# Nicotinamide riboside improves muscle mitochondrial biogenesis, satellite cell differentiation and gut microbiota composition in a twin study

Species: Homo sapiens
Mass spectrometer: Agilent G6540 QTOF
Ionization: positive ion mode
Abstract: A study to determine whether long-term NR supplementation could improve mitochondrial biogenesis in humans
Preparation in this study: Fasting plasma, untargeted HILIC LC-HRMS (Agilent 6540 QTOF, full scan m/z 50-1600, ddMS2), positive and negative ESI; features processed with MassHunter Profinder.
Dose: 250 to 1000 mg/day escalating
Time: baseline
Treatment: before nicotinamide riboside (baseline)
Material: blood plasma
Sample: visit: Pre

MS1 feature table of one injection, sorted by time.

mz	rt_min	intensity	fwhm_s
598.386	1.28	8.3e2	6
595.255	1.28	7.4e2	4
554.400	1.28	6.3e2	4
574.315	1.28	6.2e2	4
271.166	1.28	5.5e2	3
1301.906	1.28	4.9e2	6
672.525	1.28	4.8e2	9
181.169	1.28	4.6e2	22
185.165	1.28	4.6e2	6
586.231	1.28	4.3e2	2
218.077	1.28	4.3e2	4
534.295	1.29	2.6e3	5
601.264	1.29	2.0e3	6
566.452	1.29	1.5e3	7
590.453	1.29	1.4e3	6
194.118	1.29	1.4e3	13
185.078	1.29	1.3e3	4
466.330	1.29	1.1e3	4
717.556	1.29	1.1e3	8
1096.598	1.29	1.1e3	4
720.572	1.29	8.3e2	7
333.300	1.29	7.1e2	18
1255.910	1.29	4.9e2	3
157.133	1.29	4.8e2	14
1013.656	1.30	2.8e3	3
128.082	1.30	2.2e3	3
590.322	1.30	1.3e3	4
353.279	1.30	8.9e2	4
203.064	1.30	7.6e2	15
363.305	1.30	7.5e2	4
1278.904	1.30	6.3e2	4
152.070	1.30	5.9e2	7
1303.912	1.30	5.6e2	12
680.512	1.30	4.5e2	5
283.175	1.30	4.3e2	9
262.253	1.30	4.3e2	10
256.174	1.30	4.0e2	9
1135.671	1.31	2.4e3	3
1061.655	1.31	2.0e3	4
590.381	1.31	1.6e3	5
606.296	1.31	6.9e2	11
702.548	1.31	6.2e2	4
1109.651	1.31	5.2e2	6
1302.903	1.31	4.1e2	6
1037.657	1.32	2.3e3	6
167.093	1.32	1.3e3	4
582.299	1.32	9.9e2	4
584.305	1.32	5.4e2	2
1025.661	1.32	5.1e2	3
272.186	1.33	2.7e3	3
562.325	1.33	1.9e3	5
679.511	1.33	1.2e3	5
562.423	1.33	1.0e3	3
623.290	1.33	6.8e2	4
1061.759	1.33	4.8e2	3
1281.930	1.33	4.7e2	12
1120.612	1.33	4.6e2	5
506.361	1.34	2.6e3	5
292.159	1.34	1.0e3	6
219.012	1.34	7.2e2	2
1543.065	1.34	5.2e2	3
172.120	1.35	1.4e3	4
200.075	1.35	7.2e2	4
152.023	1.35	5.8e2	3
340.268	1.35	4.1e2	3
59.060	1.36	2.7e3	4
1589.050	1.36	1.9e3	4
339.269	1.36	1.1e3	5
136.048	1.36	9.0e2	3
539.424	1.36	5.8e2	3
131.163	1.36	5.1e2	4
536.402	1.37	1.8e3	4
302.198	1.37	1.6e3	3
1085.658	1.37	1.5e3	8
1587.032	1.37	1.3e3	4
534.359	1.37	1.0e3	6
72.044	1.37	6.9e2	2
526.862	1.37	5.7e2	4
1084.676	1.37	5.0e2	3
776.514	1.37	4.3e2	4
672.290	1.38	1.8e3	3
1055.700	1.38	8.3e2	4
532.338	1.38	7.6e2	6
151.063	1.38	4.8e2	3
621.269	1.38	4.7e2	4
1565.051	1.39	2.7e3	3
504.345	1.39	2.5e3	6
560.312	1.39	1.7e3	4
1053.687	1.39	1.3e3	4
217.015	1.39	1.1e3	6
283.104	1.39	1.1e3	3
1051.677	1.39	8.5e2	4
1586.029	1.39	6.5e2	4
601.471	1.39	6.1e2	9
580.408	1.39	4.9e2	4
255.145	1.39	4.1e2	9
330.227	1.40	8.2e2	6
578.394	1.40	7.2e2	4
1584.003	1.40	4.1e2	2
1104.602	1.41	2.0e3	4
558.297	1.41	1.7e3	5
1559.003	1.41	1.5e3	3
271.165	1.41	8.8e2	4
337.275	1.41	7.7e2	5
150.127	1.41	5.1e2	7
765.502	1.41	4.7e2	2
963.640	1.42	2.8e3	3
1080.602	1.42	2.2e3	4
1028.695	1.42	1.3e3	3
741.498	1.42	7.9e2	2
1277.900	1.42	7.1e2	9
1054.629	1.42	7.0e2	3
1556.991	1.42	5.8e2	2
782.464	1.42	5.5e2	5
619.257	1.42	4.9e2	3
1043.132	1.44	8.4e2	4
257.113	1.44	6.2e2	5
296.150	1.44	5.4e2	2
142.087	1.45	2.1e3	8
1532.990	1.45	1.0e3	4
582.424	1.45	4.8e2	9
166.063	1.46	2.5e3	8
104.107	1.46	8.9e2	9
498.253	1.46	8.2e2	4
670.326	1.46	7.6e2	4
782.965	1.46	4.7e2	5
310.131	1.46	4.3e2	4
1278.299	1.46	4.1e2	3
313.274	1.47	2.0e3	5
142.086	1.47	1.9e3	5
554.393	1.47	1.7e3	5
1508.991	1.47	1.5e3	4
497.075	1.47	1.4e3	6
1044.584	1.47	1.2e3	4
1035.638	1.47	8.0e2	4
283.239	1.47	7.5e2	5
671.325	1.47	7.3e2	4
318.228	1.47	6.4e2	7
425.363	1.47	5.7e2	6
1029.632	1.48	1.4e3	2
1031.134	1.48	1.3e3	5
1019.136	1.48	1.3e3	4
1484.993	1.48	1.1e3	4
770.964	1.48	1.0e3	3
1253.904	1.48	8.1e2	5
770.458	1.48	6.1e2	4
381.341	1.48	6.1e2	10
809.586	1.48	4.8e2	12
384.774	1.49	1.8e3	6
595.258	1.49	1.7e3	4
506.323	1.49	1.2e3	4
481.348	1.49	5.1e2	9
1001.666	1.50	2.5e3	4
1011.641	1.50	1.7e3	4
208.134	1.50	1.0e3	5
476.315	1.50	9.0e2	3
1027.676	1.50	6.2e2	2
228.128	1.50	5.7e2	3
571.357	1.50	4.7e2	5
975.650	1.51	2.1e3	3
504.308	1.51	1.3e3	4
532.284	1.51	9.3e2	5
701.559	1.51	8.7e2	4
999.645	1.51	7.2e2	4
210.161	1.51	5.3e2	7
148.112	1.51	5.1e2	9
158.103	1.51	5.0e2	6
729.587	1.51	4.6e2	4
540.308	1.51	4.6e2	18
286.202	1.51	4.3e2	9
480.310	1.52	2.2e3	4
640.318	1.52	1.9e3	3
469.392	1.52	6.0e2	4
378.327	1.52	5.0e2	8
584.371	1.53	6.6e2	4
540.302	1.53	5.2e2	7
584.262	1.53	4.9e2	9
285.299	1.53	4.9e2	10
1126.507	1.53	4.2e2	3
126.109	1.53	4.2e2	4
286.104	1.54	2.7e3	4
154.061	1.54	2.1e3	3
181.084	1.54	1.2e3	4
159.028	1.54	9.6e2	3
336.316	1.54	9.4e2	8
574.316	1.54	8.3e2	4
226.177	1.54	8.0e2	2
199.132	1.54	7.5e2	5
262.252	1.54	7.5e2	4
307.146	1.54	7.5e2	5
565.566	1.54	6.6e2	14
632.188	1.54	5.3e2	6
1206.434	1.54	4.7e2	4
195.150	1.54	4.5e2	4
961.625	1.55	1.1e3	4
257.222	1.55	5.8e2	13
385.350	1.55	4.3e2	7
732.548	1.55	4.2e2	28
710.202	1.55	4.0e2	7
985.624	1.56	8.9e2	4
